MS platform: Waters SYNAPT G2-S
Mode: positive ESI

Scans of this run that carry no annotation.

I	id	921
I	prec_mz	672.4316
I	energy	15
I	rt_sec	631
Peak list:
    123.9733 1%
    260.1482 1%
    377.2130 1%
    507.3965 1%
    510.3395 1%
    561.6727 2%
    565.8150 1%
    568.8881 1%
    581.7144 1%
    613.9042 2%
    616.1933 2%
    637.3973 1%
    660.0179 1%
    672.4329 100%

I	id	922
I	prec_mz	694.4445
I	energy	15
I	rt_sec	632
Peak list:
    149.1375 10%
    270.2348 10%
    317.7724 10%
    330.9496 7%
    372.0780 11%
    376.3332 8%
    477.7103 12%
    505.3590 8%
    536.3468 8%
    543.0231 15%
    593.7738 9%
    661.8765 12%
    694.4362 31%
    694.4521 100%

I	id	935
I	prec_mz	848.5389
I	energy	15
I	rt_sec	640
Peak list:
    575.5038 28%
    576.5020 15%
    597.4725 15%
    597.4857 29%
    721.4675 14%
    721.4778 32%
    722.4778 30%
    767.4825 19%
    780.5369 74%
    780.5532 100%
    781.5427 80%
    781.5615 22%
    782.5631 27%
    848.5470 34%

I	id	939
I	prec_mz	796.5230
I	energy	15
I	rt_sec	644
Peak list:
    86.0979 12%
    125.0011 8%
    184.0732 97%
    185.0760 7%
    406.2242 5%
    539.4545 7%
    737.4431 100%
    737.4567 86%
    738.4573 47%
    739.4541 30%
    754.9093 7%
    767.0491 7%
    796.5176 98%
    796.5342 68%

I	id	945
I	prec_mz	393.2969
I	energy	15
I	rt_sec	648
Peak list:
    93.0304 3%
    119.0860 2%
    160.1209 2%
    179.8350 3%
    247.1832 2%
    251.0067 3%
    262.1364 2%
    280.8483 2%
    281.1638 2%
    282.1711 3%
    315.1677 3%
    332.0423 4%
    352.6544 2%
    393.2970 100%

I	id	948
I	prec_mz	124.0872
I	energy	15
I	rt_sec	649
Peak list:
    123.0562 100%
    123.0921 49%
    123.1014 33%
    124.0960 35%

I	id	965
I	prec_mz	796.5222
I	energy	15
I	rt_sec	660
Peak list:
    86.0966 12%
    184.0745 100%
    338.8658 9%
    354.1907 11%
    492.3599 9%
    673.5110 21%
    674.5126 22%
    681.0627 12%
    685.4359 15%
    737.4457 59%
    738.4459 28%
    738.4615 23%
    780.2739 10%
    796.5165 82%

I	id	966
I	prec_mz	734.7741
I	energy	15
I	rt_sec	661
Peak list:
    124.9986 39%
    187.1113 28%
    655.3086 30%
    656.0642 42%
    669.5505 31%
    676.0762 35%
    678.1720 60%
    705.8798 54%
    710.4386 31%
    711.4064 41%
    714.7567 78%
    714.7788 89%
    715.1131 87%
    734.7771 100%

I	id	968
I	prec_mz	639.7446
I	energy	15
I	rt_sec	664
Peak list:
    62.9085 27%
    89.0623 30%
    133.0893 31%
    289.1649 54%
    298.3721 52%
    310.7260 31%
    333.1873 29%
    369.8565 35%
    419.2236 33%
    464.5257 35%
    481.2428 30%
    540.0414 29%
    612.3927 32%
    639.7449 100%

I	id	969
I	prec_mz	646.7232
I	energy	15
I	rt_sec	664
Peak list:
    112.0722 10%
    256.7516 10%
    299.1956 8%
    450.7069 7%
    467.7655 6%
    496.3666 8%
    575.6888 6%
    590.2049 9%
    597.3478 7%
    620.3102 10%
    626.7300 44%
    627.0648 22%
    627.3707 11%
    646.7180 100%

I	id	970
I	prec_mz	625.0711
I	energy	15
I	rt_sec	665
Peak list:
    144.0806 68%
    250.1816 56%
    333.1841 51%
    334.9337 52%
    419.2310 66%
    441.2370 60%
    455.3317 47%
    500.0805 53%
    500.5436 46%
    536.3069 44%
    538.2879 44%
    591.3424 54%
    602.6882 49%
    602.7058 100%

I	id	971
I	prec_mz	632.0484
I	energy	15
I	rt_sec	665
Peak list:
    64.0259 15%
    89.0609 22%
    127.0750 13%
    377.2179 15%
    443.3021 13%
    479.2332 13%
    506.3068 19%
    538.9466 15%
    602.7062 27%
    603.0429 18%
    612.0468 100%
    612.3870 72%
    612.7151 17%
    632.0504 67%

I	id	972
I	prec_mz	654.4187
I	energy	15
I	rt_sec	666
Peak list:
    144.1356 36%
    245.2285 34%
    281.2260 36%
    331.2306 55%
    381.3747 41%
    409.2917 70%
    487.3376 100%
    498.2342 73%
    505.9768 64%
    507.2102 55%
    554.2501 45%
    597.3778 45%
    615.4297 52%
    638.6321 43%

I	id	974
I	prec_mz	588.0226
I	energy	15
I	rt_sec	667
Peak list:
    60.9143 8%
    267.0923 9%
    297.3159 7%
    311.3147 8%
    321.1277 7%
    358.2279 8%
    455.2114 8%
    467.2272 11%
    568.0211 18%
    568.0324 21%
    568.3512 35%
    568.6880 7%
    586.3826 7%
    588.0227 100%

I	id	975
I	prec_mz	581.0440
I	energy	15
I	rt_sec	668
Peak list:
    133.0876 53%
    143.9961 53%
    317.1617 100%
    333.1871 54%
    341.9500 58%
    377.1983 57%
    433.3773 73%
    442.8068 64%
    509.8603 62%
    525.2723 53%
    525.2970 69%
    530.6632 57%
    553.3450 72%
    557.3971 55%

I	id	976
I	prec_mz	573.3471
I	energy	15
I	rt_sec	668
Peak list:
    133.0854 18%
    273.2199 24%
    479.2270 18%
    495.1804 22%
    532.6328 26%
    535.3255 22%
    536.3120 22%
    540.8716 16%
    553.3489 100%
    553.3809 32%
    553.6742 22%
    554.0032 18%
    566.0095 32%
    573.3395 92%

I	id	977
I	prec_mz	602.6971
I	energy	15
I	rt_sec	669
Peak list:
    59.0147 20%
    110.9949 19%
    133.0971 33%
    159.0945 19%
    180.1029 25%
    204.9944 32%
    460.2883 24%
    473.2265 23%
    481.2621 27%
    540.3445 47%
    553.8729 100%
    583.0351 39%

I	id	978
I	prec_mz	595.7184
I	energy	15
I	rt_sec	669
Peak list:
    171.1124 60%
    210.1831 42%
    343.2463 100%
    410.4619 64%
    425.2234 38%
    426.9162 38%
    429.2874 44%
    449.5449 51%
    459.3296 42%
    486.2274 53%
    489.5432 42%
    507.0823 42%
    549.8570 40%
    550.2728 42%

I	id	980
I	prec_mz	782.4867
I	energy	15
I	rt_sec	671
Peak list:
    86.0982 3%
    125.0013 4%
    184.0733 32%
    399.2397 1%
    544.0623 1%
    552.6871 1%
    598.5012 1%
    670.3966 1%
    692.0808 1%
    747.9870 1%
    752.4831 1%
    775.4950 1%
    777.0007 1%
    782.4863 100%

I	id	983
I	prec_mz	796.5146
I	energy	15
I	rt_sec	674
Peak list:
    184.0738 100%
    338.2731 13%
    606.9267 19%
    708.4632 25%
    717.9286 13%
    737.4458 42%
    737.4615 20%
    738.4543 21%
    753.4843 18%
    753.9897 16%
    755.4397 16%
    760.9880 23%
    763.9224 19%
    796.5169 54%

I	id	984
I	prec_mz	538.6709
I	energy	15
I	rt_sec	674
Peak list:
    226.1407 49%
    271.1702 38%
    414.2519 62%
    495.3913 44%
    498.2747 36%
    499.2787 100%
    520.2610 56%

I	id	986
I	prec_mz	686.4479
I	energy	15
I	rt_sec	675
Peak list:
    353.8854 1%
    422.7924 1%
    458.0616 1%
    511.2991 1%
    512.5248 1%
    528.3148 1%
    626.4701 1%
    633.1686 1%
    644.5123 1%
    683.9644 1%
    686.4474 100%

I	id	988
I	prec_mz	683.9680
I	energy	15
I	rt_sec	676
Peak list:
    232.1305 28%
    355.0659 43%
    522.7533 31%
    537.4829 28%
    617.5052 38%
    637.4559 27%
    642.9282 65%
    650.4000 28%
    650.4166 43%
    650.9028 100%
    650.9262 35%
    658.5967 37%
    668.7712 29%
    683.9744 47%

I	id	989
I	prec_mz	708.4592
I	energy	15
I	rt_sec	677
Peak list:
    273.1822 68%
    339.2956 64%
    410.2372 54%
    437.3308 54%
    440.2058 54%
    498.3032 100%
    544.2603 54%
    551.3242 84%
    568.5128 57%
    618.6198 57%
    621.3601 68%
    639.9579 57%
    664.4503 93%
    708.4553 66%

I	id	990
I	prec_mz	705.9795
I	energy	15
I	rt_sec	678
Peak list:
    89.0627 25%
    307.1104 32%
    341.3024 24%
    384.4593 41%
    423.3966 32%
    491.8677 31%
    495.2553 33%
    510.2911 27%
    551.3306 67%
    607.3950 100%
    636.9009 37%
    641.4240 30%
    665.4329 54%
    672.9036 67%

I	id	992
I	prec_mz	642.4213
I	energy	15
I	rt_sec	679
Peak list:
    127.9702 2%
    260.1263 2%
    304.7403 3%
    323.9208 2%
    360.8346 2%
    380.7917 3%
    435.3130 2%
    458.0286 3%
    494.4869 3%
    523.4490 3%
    576.2388 3%
    605.4068 3%
    640.5200 2%
    642.4224 100%

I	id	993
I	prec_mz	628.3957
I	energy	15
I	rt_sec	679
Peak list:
    113.0517 5%
    182.0126 3%
    348.2672 3%
    367.7184 3%
    419.2079 3%
    454.1006 6%
    454.9651 4%
    463.0178 3%
    520.5122 3%
    525.1168 4%
    580.1038 4%
    598.5535 3%
    614.4920 4%
    628.3943 100%

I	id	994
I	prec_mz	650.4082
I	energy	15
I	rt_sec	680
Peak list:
    95.0848 14%
    149.8536 22%
    174.1749 18%
    176.2061 17%
    184.0724 14%
    184.1641 19%
    257.1184 16%
    347.7616 32%
    496.2983 26%
    542.1023 23%
    570.6264 15%
    607.3820 25%
    615.3895 37%
    650.4067 100%

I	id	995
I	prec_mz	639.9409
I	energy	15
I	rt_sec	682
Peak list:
    197.0404 31%
    207.1388 35%
    259.1374 71%
    282.1982 53%
    371.2332 45%
    385.2663 51%
    465.2562 33%
    506.3259 31%
    590.8775 37%
    597.4315 35%
    597.7172 31%
    614.4119 100%
    615.9981 45%
    620.3452 73%

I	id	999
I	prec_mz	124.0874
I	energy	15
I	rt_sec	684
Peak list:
    61.1394 48%
    124.0874 100%

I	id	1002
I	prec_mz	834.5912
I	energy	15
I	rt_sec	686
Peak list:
    86.0973 11%
    95.0848 4%
    184.0739 100%
    185.0761 4%
    248.0057 4%
    421.7095 4%
    435.5292 4%
    449.2161 4%
    541.3771 4%
    624.1069 4%
    650.5096 4%
    742.9542 4%
    751.2150 4%
    834.5876 24%

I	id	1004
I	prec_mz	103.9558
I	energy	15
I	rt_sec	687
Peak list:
    52.0065 66%
    55.9952 50%
    62.0752 43%
    64.0067 34%
    74.9883 64%
    79.9428 47%
    80.0207 43%
    91.9003 54%
    102.0968 100%

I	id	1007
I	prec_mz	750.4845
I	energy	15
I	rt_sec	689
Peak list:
    86.8857 19%
    124.9994 20%
    135.1140 15%
    184.0723 100%
    267.2068 19%
    298.1548 40%
    316.1711 16%
    413.2634 14%
    441.1278 21%
    473.7403 22%
    479.3654 15%
    488.5945 18%
    611.4987 19%
    619.8981 29%

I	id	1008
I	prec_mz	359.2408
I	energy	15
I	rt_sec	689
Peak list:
    117.0674 14%
    144.0857 10%
    166.1218 7%
    220.1132 19%
    243.1074 19%
    251.0489 32%
    255.7137 8%
    257.1132 8%
    270.9337 8%
    290.1878 12%
    303.9727 13%
    316.1347 15%
    340.3587 11%
    359.2371 100%

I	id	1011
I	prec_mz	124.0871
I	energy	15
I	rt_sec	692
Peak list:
    66.0351 32%
    80.0483 87%
    88.0559 28%
    124.0834 100%
    124.0883 78%

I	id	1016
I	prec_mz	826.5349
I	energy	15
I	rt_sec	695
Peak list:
    75.9048 7%
    146.9814 8%
    184.0727 9%
    285.9857 8%
    292.3447 7%
    643.4673 92%
    644.4721 27%
    645.4749 12%
    645.4922 9%
    767.4591 40%
    768.4689 13%
    769.4649 8%
    826.5306 100%
    826.5471 32%

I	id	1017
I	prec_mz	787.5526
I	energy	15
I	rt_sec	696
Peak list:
    125.0011 6%
    127.0564 5%
    184.0745 34%
    311.3814 6%
    358.3671 4%
    378.8047 6%
    413.9226 6%
    422.2688 4%
    576.0864 5%
    587.3786 5%
    662.4689 5%
    738.9625 7%
    759.5054 4%
    787.5526 100%

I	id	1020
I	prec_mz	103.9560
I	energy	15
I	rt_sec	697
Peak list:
    54.6057 100%
    61.7948 100%

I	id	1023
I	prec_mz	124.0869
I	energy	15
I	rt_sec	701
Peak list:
    123.0927 44%
    124.0852 100%

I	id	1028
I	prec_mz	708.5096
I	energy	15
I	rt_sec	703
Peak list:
    327.0790 12%
    383.1398 27%
    439.2025 38%
    440.2066 11%
    495.2642 100%
    496.2677 36%
    551.3265 53%
    552.3291 21%
    607.3889 52%
    608.3914 22%
    608.4037 6%
    663.4525 67%
    664.4568 26%
    665.4584 8%

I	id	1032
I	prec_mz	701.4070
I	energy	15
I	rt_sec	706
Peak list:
    184.0726 2%
    184.0783 3%
    243.1541 2%
    382.0528 2%
    383.1420 2%
    414.2342 2%
    491.8870 2%
    495.2693 8%
    607.3849 2%
    652.3768 2%
    663.4330 2%
    663.4450 6%
    663.4622 2%
    701.4056 100%

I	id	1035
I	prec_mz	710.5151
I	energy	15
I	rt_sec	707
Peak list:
    327.0782 10%
    383.1364 9%
    384.1425 16%
    440.2039 31%
    495.2631 41%
    496.2682 100%
    497.2708 29%
    551.3301 12%
    552.3298 53%
    553.3338 18%
    608.3927 64%
    609.3964 16%
    664.4559 87%
    665.4600 24%

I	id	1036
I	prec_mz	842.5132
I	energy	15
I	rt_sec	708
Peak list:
    184.0745 9%
    439.1976 5%
    651.2236 5%
    659.4404 7%
    659.5450 4%
    660.4491 7%
    661.4417 5%
    661.4824 8%
    783.4368 70%
    784.4391 19%
    785.4188 10%
    785.4368 4%
    805.3745 4%
    842.5085 100%

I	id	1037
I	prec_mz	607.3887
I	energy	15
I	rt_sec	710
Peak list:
    327.0737 72%
    327.0820 20%
    328.0828 30%
    383.1393 71%
    383.1483 34%
    439.1999 94%
    440.2035 22%
    495.2542 44%
    495.2662 100%
    495.2793 27%
    496.2614 67%
    551.3281 68%
    552.3381 33%
    607.3917 39%

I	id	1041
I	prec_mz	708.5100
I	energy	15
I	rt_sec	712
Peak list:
    327.0726 10%
    384.1419 10%
    439.2025 60%
    495.2652 100%
    496.2715 21%
    551.3192 20%
    551.3291 56%
    552.3315 33%
    607.3903 71%
    607.4030 17%
    608.3922 17%
    663.4380 17%
    663.4516 65%
    664.4547 51%

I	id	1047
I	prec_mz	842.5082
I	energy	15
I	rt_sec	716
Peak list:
    86.0963 11%
    184.0705 21%
    477.3150 14%
    511.2824 18%
    621.4780 14%
    621.5031 16%
    659.4337 13%
    662.4739 13%
    783.4135 18%
    783.4346 64%
    784.4359 49%
    785.4208 16%
    832.5601 14%
    842.5019 100%

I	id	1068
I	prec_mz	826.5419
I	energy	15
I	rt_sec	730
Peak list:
    89.0596 6%
    146.9811 9%
    184.0732 32%
    621.4911 8%
    641.4499 10%
    643.4686 81%
    644.4626 25%
    644.4739 21%
    645.4836 18%
    767.4531 34%
    768.4536 18%
    791.8369 6%
    803.9014 8%
    826.5329 100%

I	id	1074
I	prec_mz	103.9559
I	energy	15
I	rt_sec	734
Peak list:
    51.2202 75%
    85.6758 100%

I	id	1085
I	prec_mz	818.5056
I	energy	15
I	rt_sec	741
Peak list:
    86.0975 10%
    162.9552 9%
    184.0730 100%
    185.0786 9%
    534.2134 5%
    631.4668 6%
    636.4687 7%
    638.4907 5%
    641.0322 6%
    759.4243 35%
    759.4446 14%
    760.4337 32%
    761.4305 11%
    818.5034 74%

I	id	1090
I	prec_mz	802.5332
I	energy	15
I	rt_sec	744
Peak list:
    60.0822 3%
    86.0958 8%
    125.0028 9%
    146.9829 5%
    184.0731 100%
    185.0780 3%
    619.4667 46%
    620.4726 17%
    621.4772 5%
    743.4452 9%
    743.4633 9%
    744.4531 6%
    744.4719 4%
    802.5325 59%

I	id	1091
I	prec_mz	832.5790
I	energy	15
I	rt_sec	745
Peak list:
    86.0954 9%
    125.0004 14%
    184.0732 96%
    185.0749 13%
    185.0816 9%
    186.0800 9%
    649.5108 47%
    649.5249 23%
    650.5132 15%
    650.5252 20%
    773.5082 18%
    773.5222 10%
    774.5064 17%
    832.5771 100%

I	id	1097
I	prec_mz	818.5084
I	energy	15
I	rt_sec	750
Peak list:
    86.0989 4%
    87.0997 4%
    184.0745 55%
    185.1328 3%
    376.4626 4%
    598.4905 4%
    614.3923 3%
    635.4423 9%
    637.4496 3%
    759.4347 39%
    760.4324 15%
    760.4551 9%
    761.4279 8%
    818.5060 100%

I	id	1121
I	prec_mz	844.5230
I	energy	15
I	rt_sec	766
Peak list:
    499.5141 2%
    543.3793 2%
    623.5038 3%
    661.4567 6%
    661.4804 2%
    662.4598 2%
    785.4496 78%
    786.4470 24%
    786.4617 19%
    787.4516 12%
    787.4698 3%
    788.4553 4%
    844.5205 100%
    844.5350 34%

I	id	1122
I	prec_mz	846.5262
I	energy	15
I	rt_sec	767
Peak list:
    162.9561 7%
    184.0736 13%
    624.5069 6%
    662.4663 10%
    663.4705 7%
    785.4529 16%
    786.4399 23%
    786.4542 70%
    786.4703 22%
    787.4496 35%
    787.4703 9%
    844.5065 7%
    844.5330 8%
    846.5270 100%

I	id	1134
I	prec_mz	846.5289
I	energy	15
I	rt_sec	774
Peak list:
    184.0741 6%
    306.1978 6%
    447.2668 6%
    597.4500 9%
    662.4517 8%
    662.4647 7%
    785.4543 11%
    786.4511 100%
    787.4617 52%
    788.4464 16%
    788.4736 9%
    844.5380 7%
    846.5182 50%
    846.5342 47%

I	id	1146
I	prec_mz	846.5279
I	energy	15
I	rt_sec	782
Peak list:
    127.0535 3%
    184.0671 4%
    662.4644 5%
    663.4706 6%
    778.5256 4%
    778.5418 5%
    785.4518 13%
    785.4694 4%
    786.4541 88%
    787.4187 3%
    787.4561 64%
    788.4470 8%
    844.5273 4%
    846.5276 100%

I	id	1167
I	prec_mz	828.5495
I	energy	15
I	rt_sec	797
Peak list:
    146.9824 7%
    623.5020 8%
    625.5191 4%
    645.4838 72%
    646.4859 36%
    647.4969 42%
    648.4897 2%
    648.5031 11%
    769.4749 42%
    770.4794 21%
    771.4878 26%
    772.4906 9%
    772.5052 3%
    828.5480 100%

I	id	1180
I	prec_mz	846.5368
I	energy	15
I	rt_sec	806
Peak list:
    86.0963 3%
    162.9565 3%
    184.0735 6%
    662.4630 2%
    663.4735 6%
    664.4741 2%
    778.5311 2%
    785.4537 3%
    786.4520 19%
    787.4637 53%
    788.4536 7%
    788.4710 17%
    789.4694 11%
    846.5372 100%

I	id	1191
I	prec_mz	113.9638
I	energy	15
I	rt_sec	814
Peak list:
    74.9356 95%
    107.9438 100%

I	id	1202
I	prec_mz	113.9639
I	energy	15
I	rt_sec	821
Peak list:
    52.9207 100%
    52.9835 82%
    56.0482 58%
    59.0150 56%
    59.9890 62%
    60.9692 47%
    61.0565 49%
    68.9567 53%
    68.9717 53%
    73.0965 65%
    77.0369 78%
    90.9074 62%
    102.9030 53%
    104.1245 56%

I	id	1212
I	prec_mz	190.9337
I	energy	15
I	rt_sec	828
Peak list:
    107.0464 21%
    107.9587 53%
    109.9027 40%
    120.9513 22%
    122.1435 52%
    132.8947 23%
    132.9028 100%
    133.9044 26%
    135.0450 31%
    135.9556 21%
    149.9034 29%
    150.9170 25%
    166.9324 19%
    168.9252 22%

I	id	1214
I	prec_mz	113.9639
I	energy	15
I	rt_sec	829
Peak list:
    78.9396 29%
    79.8881 46%
    85.9876 44%
    86.0203 26%
    87.0161 40%
    91.0817 100%
    93.9121 81%
    100.0129 33%
    100.1131 34%

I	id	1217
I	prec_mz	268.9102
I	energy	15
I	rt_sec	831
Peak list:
    72.9359 51%
    112.9022 77%
    132.9048 67%
    140.8721 84%
    149.9094 58%
    155.8584 100%
    166.9342 58%
    167.8701 66%
    172.8622 56%
    173.8684 78%
    187.8811 63%
    189.8624 53%
    225.8699 66%
    253.8963 81%

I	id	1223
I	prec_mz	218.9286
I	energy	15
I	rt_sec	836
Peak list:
    104.0055 28%
    104.0592 39%
    118.9189 50%
    120.0956 39%
    130.9243 37%
    136.9308 31%
    139.9642 95%
    140.9563 51%
    163.9602 62%
    174.8968 29%
    180.0061 46%
    189.0712 48%
    189.1027 44%
    201.0664 100%

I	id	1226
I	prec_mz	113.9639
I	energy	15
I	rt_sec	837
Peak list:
    53.9487 41%
    76.9100 35%
    89.0298 100%
    89.9025 51%
    99.8759 74%
    104.8652 44%
    104.9692 77%
    107.0865 47%
    111.9745 35%

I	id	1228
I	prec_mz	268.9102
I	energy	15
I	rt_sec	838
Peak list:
    107.8790 57%
    115.8871 59%
    128.8713 98%
    132.0872 70%
    144.8711 54%
    147.9560 50%
    155.8621 66%
    156.8794 50%
    157.8923 64%
    165.0110 55%
    167.9159 66%
    172.8615 100%
    192.8680 62%
    221.8382 59%

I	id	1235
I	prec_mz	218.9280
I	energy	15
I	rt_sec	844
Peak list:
    88.9616 28%
    93.0688 46%
    102.0335 23%
    109.0125 48%
    116.0633 29%
    120.9272 41%
    121.9918 49%
    132.9165 52%
    133.9138 100%
    138.9639 56%
    143.8576 28%
    151.9224 51%
    181.9861 64%
    203.1459 31%

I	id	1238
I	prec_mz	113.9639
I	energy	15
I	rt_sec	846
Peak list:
    61.0646 100%
    68.9816 85%
    85.8884 44%
    102.1108 48%

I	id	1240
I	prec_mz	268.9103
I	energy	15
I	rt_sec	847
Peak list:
    124.8750 47%
    141.8682 55%
    155.8605 46%
    168.0929 40%
    172.8629 100%
    180.8752 36%
    185.8739 36%
    190.8740 37%
    210.8839 68%
    212.1177 45%
    215.8316 39%
    226.8795 51%
    230.8425 43%
    253.0693 39%

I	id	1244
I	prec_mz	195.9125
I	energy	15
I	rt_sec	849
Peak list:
    65.9285 53%
    66.0493 45%
    70.9396 86%
    89.9393 78%
    96.9602 39%
    113.9654 63%
    136.0449 44%
    138.9639 58%
    158.0807 41%
    165.9652 100%
    168.2129 42%
    179.0815 56%
    183.8313 78%
    187.1751 42%

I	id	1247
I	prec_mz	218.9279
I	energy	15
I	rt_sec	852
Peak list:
    72.9374 23%
    120.9537 22%
    121.0871 25%
    133.9120 45%
    142.8933 24%
    143.8582 25%
    148.9087 33%
    150.9132 22%
    151.9209 100%
    168.9223 22%
    170.8687 34%
    170.9222 23%
    172.0724 27%
    195.9039 30%

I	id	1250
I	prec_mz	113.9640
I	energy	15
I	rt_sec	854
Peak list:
    70.9932 37%
    87.1038 38%
    87.9699 100%
    91.0274 37%
    113.9617 61%

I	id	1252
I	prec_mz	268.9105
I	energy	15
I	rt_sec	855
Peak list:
    113.9661 33%
    149.9098 67%
    151.9335 39%
    155.8615 42%
    159.0743 34%
    166.9342 66%
    174.9373 37%
    179.0143 38%
    192.8732 71%
    194.8623 32%
    196.8748 36%
    210.8804 100%
    212.8771 44%
    226.8909 38%

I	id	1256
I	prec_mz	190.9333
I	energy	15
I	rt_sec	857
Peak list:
    56.9775 25%
    63.9207 27%
    72.9378 57%
    98.9684 44%
    112.9565 93%
    121.0955 30%
    125.8285 23%
    132.9043 100%
    134.8913 42%
    136.0487 29%
    149.9048 44%
    150.9153 70%
    151.0680 24%
    152.9648 23%

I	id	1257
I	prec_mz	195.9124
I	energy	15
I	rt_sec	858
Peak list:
    52.9241 51%
    95.0504 31%
    96.9631 43%
    100.0388 38%
    100.9338 33%
    108.0536 25%
    113.9645 32%
    117.9321 46%
    120.9529 100%
    123.0745 26%
    138.9614 48%
    146.0338 39%
    147.8935 36%
    153.9093 82%

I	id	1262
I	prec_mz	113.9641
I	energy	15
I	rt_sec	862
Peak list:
    61.0982 86%
    62.9637 63%
    63.5916 49%
    69.5711 55%
    71.2103 81%
    75.5555 72%
    76.6304 46%
    82.7500 50%
    86.9590 69%
    87.2120 100%
    88.6547 51%
    95.4972 51%
    98.6603 47%
    112.3996 60%

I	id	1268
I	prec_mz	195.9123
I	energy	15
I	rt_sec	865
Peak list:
    56.0781 34%
    74.0130 100%
    101.0902 35%
    115.0055 34%
    117.0841 87%
    136.0454 37%
    138.9543 58%
    140.9583 81%
    140.9756 37%
    141.9581 48%
    149.0654 61%
    165.0695 98%
    182.8149 48%
    183.8264 81%

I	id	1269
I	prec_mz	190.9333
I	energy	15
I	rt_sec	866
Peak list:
    64.9702 8%
    101.1321 10%
    107.0488 11%
    113.9529 9%
    124.9643 10%
    132.9031 100%
    132.9652 7%
    135.0472 7%
    140.9468 10%
    150.9122 24%
    151.9149 17%
    153.1951 9%
    156.9478 12%
    168.9220 9%

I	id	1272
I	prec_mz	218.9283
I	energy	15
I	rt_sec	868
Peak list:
    70.9420 71%
    118.9234 61%
    120.9518 43%
    132.9071 71%
    133.9107 96%
    140.0455 55%
    143.0754 96%
    144.9054 43%
    149.9102 41%
    150.0007 45%
    150.9150 100%
    162.9730 37%
    192.8679 37%
    203.0894 47%

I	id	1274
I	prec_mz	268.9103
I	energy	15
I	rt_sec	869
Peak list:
    82.0507 42%
    125.8868 27%
    137.0319 34%
    148.1529 31%
    149.9033 28%
    155.8600 72%
    156.1635 35%
    170.9183 29%
    181.0165 23%
    188.1571 40%
    199.9303 24%
    210.8820 100%
    213.8913 23%
    226.9187 22%

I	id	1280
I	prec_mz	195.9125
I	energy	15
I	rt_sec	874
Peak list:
    72.9376 23%
    91.0037 38%
    111.0690 21%
    111.1057 32%
    114.9366 20%
    120.9566 39%
    131.9208 26%
    140.9496 26%
    147.1850 22%
    156.9230 23%
    168.0683 33%
    174.9090 22%
    175.1171 22%
    178.8342 100%

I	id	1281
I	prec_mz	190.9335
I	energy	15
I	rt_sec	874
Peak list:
    55.9527 30%
    60.9877 38%
    65.9037 16%
    98.9258 22%
    112.9565 17%
    119.0502 16%
    122.9709 30%
    130.9092 15%
    132.9050 100%
    138.8378 16%
    150.9127 71%
    166.0656 15%
    168.9281 18%
    173.9271 15%

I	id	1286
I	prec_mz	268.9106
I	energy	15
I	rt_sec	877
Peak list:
    81.9518 15%
    119.1316 22%
    131.9215 15%
    135.0571 23%
    150.9143 31%
    164.8925 20%
    166.9322 17%
    184.8840 21%
    194.0911 15%
    200.8559 20%
    208.1198 17%
    209.8729 18%
    210.8812 100%
    211.8860 20%

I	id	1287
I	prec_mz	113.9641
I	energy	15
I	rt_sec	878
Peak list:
    90.3583 100%
    110.2679 100%
    111.3721 44%

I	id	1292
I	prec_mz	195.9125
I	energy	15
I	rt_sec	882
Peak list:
    61.0466 64%
    72.9610 36%
    95.0615 65%
    115.0539 39%
    115.0806 45%
    115.9163 75%
    116.9735 100%
    119.1166 93%
    120.9513 89%
    123.9961 55%
    130.9454 52%
    138.1484 63%
    138.9535 68%
    168.8002 70%

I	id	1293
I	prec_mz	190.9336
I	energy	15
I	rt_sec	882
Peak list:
    72.9367 19%
    86.9541 28%
    97.9315 16%
    107.0493 47%
    126.9769 22%
    129.8695 16%
    131.9139 21%
    132.9056 100%
    133.9044 16%
    143.0631 12%
    150.9140 61%
    155.1728 16%

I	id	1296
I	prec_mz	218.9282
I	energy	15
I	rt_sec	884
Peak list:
    72.9393 40%
    118.9214 33%
    130.9084 58%
    132.9029 92%
    133.9095 100%
    133.9170 52%
    135.8691 31%
    145.9097 40%
    150.9159 31%
    151.9261 35%
    170.9342 31%
    203.2458 48%
    204.8281 52%
    217.0835 54%

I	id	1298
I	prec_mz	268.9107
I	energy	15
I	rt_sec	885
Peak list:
    132.9053 22%
    149.9054 33%
    150.9175 32%
    171.8991 43%
    172.8597 36%
    175.9188 24%
    183.9977 27%
    192.8700 23%
    210.8813 100%
    212.8856 26%
    214.8865 22%
    219.8778 25%
    247.8976 24%
    262.7812 39%

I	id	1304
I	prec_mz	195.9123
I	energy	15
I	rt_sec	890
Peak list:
    58.9484 56%
    67.9604 100%
    78.0054 54%
    96.9604 40%
    112.9472 45%
    120.9535 66%
    128.8295 44%
    132.9525 29%
    135.1772 51%
    152.9095 34%
    156.8879 37%
    167.1968 30%
    188.8432 35%
    189.7815 58%

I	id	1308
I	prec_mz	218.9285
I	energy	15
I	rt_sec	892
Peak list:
    116.9503 48%
    128.0641 58%
    133.9160 62%
    145.0739 94%
    149.9048 38%
    150.9122 49%
    150.9174 47%
    151.9152 52%
    151.9224 64%
    167.1205 66%
    178.0787 42%
    178.9067 100%
    187.0168 84%
    217.0897 36%

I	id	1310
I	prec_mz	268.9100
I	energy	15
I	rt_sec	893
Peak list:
    52.8996 59%
    54.9583 56%
    57.9520 64%
    114.9603 56%
    132.9035 83%
    145.8171 54%
    150.9148 56%
    185.8826 64%
    199.8700 100%
    205.0296 64%
    215.1379 64%
    223.8680 70%
    226.9225 84%
    237.9923 59%

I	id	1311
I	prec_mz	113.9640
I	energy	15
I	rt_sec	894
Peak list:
    72.3106 87%
    83.3741 47%
    83.3879 100%
    98.9631 50%

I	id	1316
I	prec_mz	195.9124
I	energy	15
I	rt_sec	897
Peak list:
    64.0198 26%
    72.9367 52%
    74.0075 38%
    80.0855 29%
    98.1059 54%
    116.9753 43%
    128.1061 26%
    138.9649 100%
    139.1658 38%
    145.0642 30%
    153.9830 74%
    171.0314 33%
    181.9760 33%
    194.0179 39%
